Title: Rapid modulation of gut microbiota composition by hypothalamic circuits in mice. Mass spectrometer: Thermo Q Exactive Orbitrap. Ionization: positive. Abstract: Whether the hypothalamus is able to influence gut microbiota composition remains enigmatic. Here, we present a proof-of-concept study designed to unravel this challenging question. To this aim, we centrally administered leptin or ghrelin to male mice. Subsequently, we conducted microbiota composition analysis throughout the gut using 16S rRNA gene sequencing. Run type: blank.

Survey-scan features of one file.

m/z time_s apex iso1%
188.978 1766 1.6e4 -
222.149 1766 1.3e4 -
298.829 1766 1.2e4 -
199.988 1766 1.2e4 -
82.053 1769 7.4e4 -
225.015 1769 3.1e4 -
173.956 1769 2.1e4 -
274.866 1769 1.9e4 -
356.787 1769 1.8e4 -
382.847 1769 1.7e4 -
521.335 1769 1.5e4 -
101.073 1769 1.4e4 -
206.915 1769 1.4e4 -
244.190 1769 1.3e4 -
393.208 1769 1.3e4 -
130.966 1769 1.2e4 -
128.951 1769 1.1e4 -
133.079 1769 1.1e4 -
83.042 1772 8.5e4 -
172.952 1772 1.4e4 -
241.027 1776 1.7e4 -
130.533 1776 1.5e4 -
60.045 1779 3.7e5 3
83.081 1779 1.7e5 -
229.956 1779 2.6e4 -
380.849 1779 1.8e4 -
146.137 1779 1.7e4 -
99.092 1779 1.7e4 -
380.337 1779 1.4e4 -
157.170 1779 1.4e4 -
186.934 1779 1.3e4 -
141.954 1779 1.3e4 -
355.827 1782 2.0e4 -
83.040 1785 1.4e5 -
351.832 1785 2.6e4 -
83.075 1785 1.8e4 -
132.531 1788 1.6e4 -
263.821 1792 1.3e4 -
229.953 1795 2.2e4 -
76.039 1795 1.8e4 -
114.128 1798 1.2e4 -
378.850 1798 1.1e4 -
155.093 1798 1.1e4 -
608.385 1798 1.1e4 -
367.803 1801 1.2e4 -
159.100 1801 1.1e4 -
133.063 1801 1.0e4 -
242.940 1805 1.5e4 -
229.199 1805 1.3e4 -
66.034 1808 1.7e5 -
202.123 1808 1.3e4 -
79.990 1811 3.2e5 -
83.081 1811 1.4e5 -
111.020 1811 3.3e4 -
144.988 1811 2.1e4 -
112.076 1811 1.5e4 -
163.098 1811 1.4e4 -
103.087 1811 1.2e4 -
70.065 1811 1.2e4 -
123.091 1811 1.1e4 -
150.066 1811 9.9e3 -
94.053 1814 4.2e5 -
67.042 1814 2.7e5 -
365.806 1814 1.4e4 -
186.934 1814 1.2e4 -
370.761 1814 9.5e3 -
84.044 1817 4.0e4 -
95.064 1817 3.6e4 -
229.954 1817 2.2e4 -
67.037 1817 1.3e4 -
170.092 1817 1.2e4 -
190.020 1817 1.1e4 -
681.482 1817 9.7e3 -
82.053 1821 7.3e4 -
96.057 1821 6.0e4 -
97.063 1821 3.0e4 -
142.061 1821 1.6e4 -
113.107 1821 1.2e4 -
81.036 1821 1.2e4 -
238.004 1821 1.0e4 -
176.952 1824 1.7e4 -
82.051 1827 1.2e4 -
101.107 1827 9.8e3 -
180.067 1830 1.5e4 -
109.022 1830 1.5e4 -
83.040 1834 1.4e5 -
96.057 1834 5.8e4 -
89.507 1834 2.3e4 -
81.051 1834 2.0e4 -
112.018 1834 1.5e4 -
143.118 1834 9.6e3 -
103.050 1837 1.2e4 -
84.057 1840 4.1e5 -
79.990 1840 3.4e5 -
60.045 1840 3.0e5 -
81.065 1840 3.8e4 -
173.956 1840 1.7e4 -
105.045 1840 1.4e4 -
198.978 1840 1.3e4 -
263.821 1840 1.3e4 -
